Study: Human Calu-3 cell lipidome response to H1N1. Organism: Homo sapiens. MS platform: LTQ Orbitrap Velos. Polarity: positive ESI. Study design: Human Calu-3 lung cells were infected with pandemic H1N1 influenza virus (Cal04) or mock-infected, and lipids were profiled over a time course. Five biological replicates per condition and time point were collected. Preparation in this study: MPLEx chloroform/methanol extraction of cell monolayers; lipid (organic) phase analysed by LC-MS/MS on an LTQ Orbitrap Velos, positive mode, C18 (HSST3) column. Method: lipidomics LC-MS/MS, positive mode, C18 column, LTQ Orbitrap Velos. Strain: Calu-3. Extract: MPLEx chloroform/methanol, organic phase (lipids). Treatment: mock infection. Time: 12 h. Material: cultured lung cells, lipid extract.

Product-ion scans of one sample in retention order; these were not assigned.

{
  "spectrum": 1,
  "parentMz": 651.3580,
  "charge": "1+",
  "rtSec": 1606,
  "peakList": {"165.0309": 14, "219.1739": 3, "241.0623": 5, "243.1140": 4, "253.0987": 2, "297.1245": 10, "353.1873": 99, "539.2313": 22, "595.2939": 100, "651.3561": 83}
}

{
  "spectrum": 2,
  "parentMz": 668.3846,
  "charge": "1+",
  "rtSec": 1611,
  "peakList": {"570.1158": 23, "583.2734": 30, "586.2790": 27, "607.4825": 26, "609.3993": 100, "610.6621": 27, "612.3008": 41, "613.3906": 21, "632.2814": 24, "650.7072": 54}
}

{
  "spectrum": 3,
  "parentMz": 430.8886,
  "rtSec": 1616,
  "peakList": {"208.8972": 11, "210.9745": 4, "311.2887": 68, "312.3234": 11, "318.8825": 53, "320.9031": 100, "341.0430": 7, "342.0171": 12, "343.0099": 35, "413.3015": 6}
}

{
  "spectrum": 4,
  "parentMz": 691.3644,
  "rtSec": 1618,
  "peakList": {"184.0244": 45, "485.2873": 83, "529.4155": 57, "606.3210": 53, "631.7166": 39, "635.4011": 97, "655.1998": 62, "672.8069": 58, "673.5167": 100, "674.3547": 50}
}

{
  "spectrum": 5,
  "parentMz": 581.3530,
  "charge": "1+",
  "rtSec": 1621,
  "peakList": {"147.1164": 6, "184.0729": 21, "185.0773": 5, "189.1655": 3, "239.0486": 4, "315.2274": 8, "337.0233": 34, "393.0860": 48, "469.1157": 20, "525.1791": 100}
}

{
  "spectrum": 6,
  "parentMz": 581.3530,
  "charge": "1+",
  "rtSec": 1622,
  "peakList": {"184.0977": 6, "496.2952": 5, "521.2779": 8, "525.2947": 100, "526.2693": 18, "537.2944": 5, "545.4441": 4, "562.5433": 8, "563.4740": 23, "564.5835": 5}
}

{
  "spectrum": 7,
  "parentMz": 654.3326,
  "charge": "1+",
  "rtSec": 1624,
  "peakList": {"311.3194": 28, "370.3409": 3, "569.1558": 5, "593.6263": 3, "594.5018": 3, "596.4435": 4, "598.3297": 13, "636.4149": 12, "637.5631": 100, "645.8723": 4}
}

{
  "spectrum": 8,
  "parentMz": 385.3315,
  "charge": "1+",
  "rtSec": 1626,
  "peakList": {"101.0755": 2, "109.0952": 1, "163.0073": 30, "267.1537": 3, "280.9736": 2, "285.3033": 2, "324.3337": 10, "337.3723": 3, "367.3736": 3, "385.3342": 100}
}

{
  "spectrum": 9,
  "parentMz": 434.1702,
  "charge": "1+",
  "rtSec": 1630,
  "peakList": {"98.9842": 34, "125.0004": 3, "154.9425": 2, "163.0601": 8, "177.0674": 2, "181.0713": 3, "184.0728": 4, "208.9539": 3, "211.9535": 3, "237.0791": 100}
}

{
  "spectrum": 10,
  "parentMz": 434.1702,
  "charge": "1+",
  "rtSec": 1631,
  "peakList": {"210.9953": 9, "237.1322": 28, "320.9457": 48, "322.0227": 15, "323.0001": 85, "323.9814": 17, "324.9376": 32, "385.1397": 100, "416.3505": 31, "417.1687": 42}
}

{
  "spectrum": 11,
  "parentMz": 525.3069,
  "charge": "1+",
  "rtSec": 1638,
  "peakList": {"116.9402": 13, "325.2156": 14, "326.1645": 32, "327.1998": 32, "401.2075": 14, "402.2076": 67, "403.1869": 100, "469.1256": 19, "507.3128": 16, "525.3049": 31}
}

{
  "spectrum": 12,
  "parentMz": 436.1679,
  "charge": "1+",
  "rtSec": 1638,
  "peakList": {"98.9842": 52, "124.9997": 100, "131.1107": 3, "147.9961": 3, "184.0729": 91, "237.0790": 23, "238.0802": 8, "239.0753": 26, "255.0750": 3, "356.7884": 3}
}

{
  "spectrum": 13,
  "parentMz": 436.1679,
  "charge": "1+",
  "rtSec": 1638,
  "peakList": {"124.9706": 13, "184.0596": 22, "237.0731": 23, "321.9041": 15, "322.9304": 38, "323.9168": 25, "324.9550": 30, "387.0995": 100, "418.1777": 38, "419.1699": 44}
}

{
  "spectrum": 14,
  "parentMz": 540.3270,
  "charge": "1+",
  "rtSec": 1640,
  "peakList": {"281.1109": 6, "327.2332": 16, "455.4496": 9, "479.8697": 7, "496.1489": 6, "507.1650": 15, "522.3301": 41, "523.3551": 100, "531.8555": 22, "540.3267": 32}
}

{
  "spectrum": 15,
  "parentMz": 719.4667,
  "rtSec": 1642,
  "peakList": {"135.0804": 13, "136.0834": 6, "149.0961": 5, "163.1476": 4, "184.0730": 47, "185.0765": 4, "191.1427": 100, "192.1461": 74, "193.1492": 14, "663.3231": 4}
}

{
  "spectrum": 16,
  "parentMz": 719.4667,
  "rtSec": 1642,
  "peakList": {"184.0636": 3, "192.0370": 3, "534.2563": 4, "645.5006": 4, "646.3782": 18, "663.3911": 5, "664.4468": 10, "677.4312": 3, "701.7448": 12, "702.4493": 100}
}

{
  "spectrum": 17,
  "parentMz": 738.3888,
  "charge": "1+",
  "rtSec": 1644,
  "peakList": {"532.2767": 23, "548.3602": 100, "549.3326": 20, "639.5104": 14, "678.4355": 11, "681.2747": 34, "682.4314": 28, "695.4214": 13, "719.4092": 12, "720.4003": 17}
}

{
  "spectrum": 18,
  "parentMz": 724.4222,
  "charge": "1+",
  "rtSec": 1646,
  "peakList": {"532.4296": 46, "533.3553": 100, "534.3427": 30, "724.4240": 100}
}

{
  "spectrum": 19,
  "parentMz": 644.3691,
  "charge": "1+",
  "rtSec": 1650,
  "peakList": {"459.1660": 41, "465.2958": 22, "523.1837": 32, "546.4255": 44, "560.3314": 33, "585.3129": 96, "586.3206": 33, "587.5408": 61, "588.3926": 100, "627.6768": 29}
}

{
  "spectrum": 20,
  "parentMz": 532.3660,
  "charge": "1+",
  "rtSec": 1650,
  "peakList": {"104.1070": 4, "135.0805": 7, "149.0961": 4, "163.1480": 3, "191.1428": 53, "213.1247": 100, "342.1416": 10, "473.2990": 12, "489.2957": 7}
}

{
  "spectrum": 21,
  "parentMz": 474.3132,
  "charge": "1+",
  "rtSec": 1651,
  "peakList": {"306.1249": 11, "325.3102": 8, "362.1876": 100, "418.2511": 35, "474.3134": 4}
}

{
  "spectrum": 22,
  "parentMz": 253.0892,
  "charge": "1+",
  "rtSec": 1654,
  "peakList": {"169.1273": 8, "174.9967": 8, "179.1927": 11, "192.9905": 54, "195.0748": 58, "197.2532": 14, "207.2231": 16, "211.0509": 69, "217.1785": 60, "235.1245": 100}
}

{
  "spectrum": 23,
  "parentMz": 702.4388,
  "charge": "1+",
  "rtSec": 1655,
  "peakList": {"191.1103": 20, "192.1426": 16, "411.1641": 20, "453.2527": 12, "482.2013": 13, "483.4375": 16, "590.4465": 12, "645.5482": 31, "646.4760": 100, "684.7192": 13}
}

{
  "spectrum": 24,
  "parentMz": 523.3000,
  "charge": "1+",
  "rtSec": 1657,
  "peakList": {"117.0362": 11, "193.0560": 10, "221.0957": 12, "247.1169": 2, "297.2202": 2, "309.1610": 8, "325.1760": 49, "401.2108": 100, "445.2339": 3, "505.2692": 4}
}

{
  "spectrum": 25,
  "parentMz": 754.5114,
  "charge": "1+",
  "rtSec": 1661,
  "peakList": {"170.0557": 21, "184.0729": 38, "213.1244": 8, "219.1740": 77, "220.1774": 13, "317.1810": 23, "535.3461": 8, "562.2517": 37, "563.2544": 100, "564.2585": 45}
}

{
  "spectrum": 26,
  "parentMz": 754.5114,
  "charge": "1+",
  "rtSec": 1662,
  "peakList": {"535.3701": 100, "536.4320": 54, "563.3712": 77, "564.3452": 52, "656.4954": 55, "695.5464": 94, "711.3486": 76, "735.7075": 55, "736.5646": 62, "737.2998": 55}
}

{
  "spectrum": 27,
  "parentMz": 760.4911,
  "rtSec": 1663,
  "peakList": {"183.9813": 100, "281.0535": 8, "505.1137": 13, "525.4161": 6, "572.1747": 29, "575.6011": 10, "606.5410": 15, "704.3147": 6, "742.6887": 10, "743.5056": 13}
}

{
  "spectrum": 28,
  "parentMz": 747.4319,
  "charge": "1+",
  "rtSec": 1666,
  "peakList": {"184.0229": 100, "185.0613": 3, "547.3600": 9, "662.3461": 2, "702.8856": 2, "710.9988": 2, "728.4854": 9, "729.5106": 18, "730.5363": 3, "738.8926": 2}
}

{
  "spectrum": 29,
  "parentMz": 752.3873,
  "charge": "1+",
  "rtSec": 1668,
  "peakList": {"184.0730": 2, "213.1247": 3, "245.1144": 3, "530.2619": 10, "546.2573": 3, "562.2515": 42, "695.3165": 4, "708.3607": 4, "709.3663": 9, "752.3870": 100}
}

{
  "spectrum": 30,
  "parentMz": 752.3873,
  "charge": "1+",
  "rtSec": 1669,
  "peakList": {"477.3233": 6, "530.2865": 86, "546.3950": 12, "562.2949": 100, "653.5273": 5, "694.3452": 7, "695.3879": 13, "696.3947": 9, "708.4004": 59, "709.4269": 35}
}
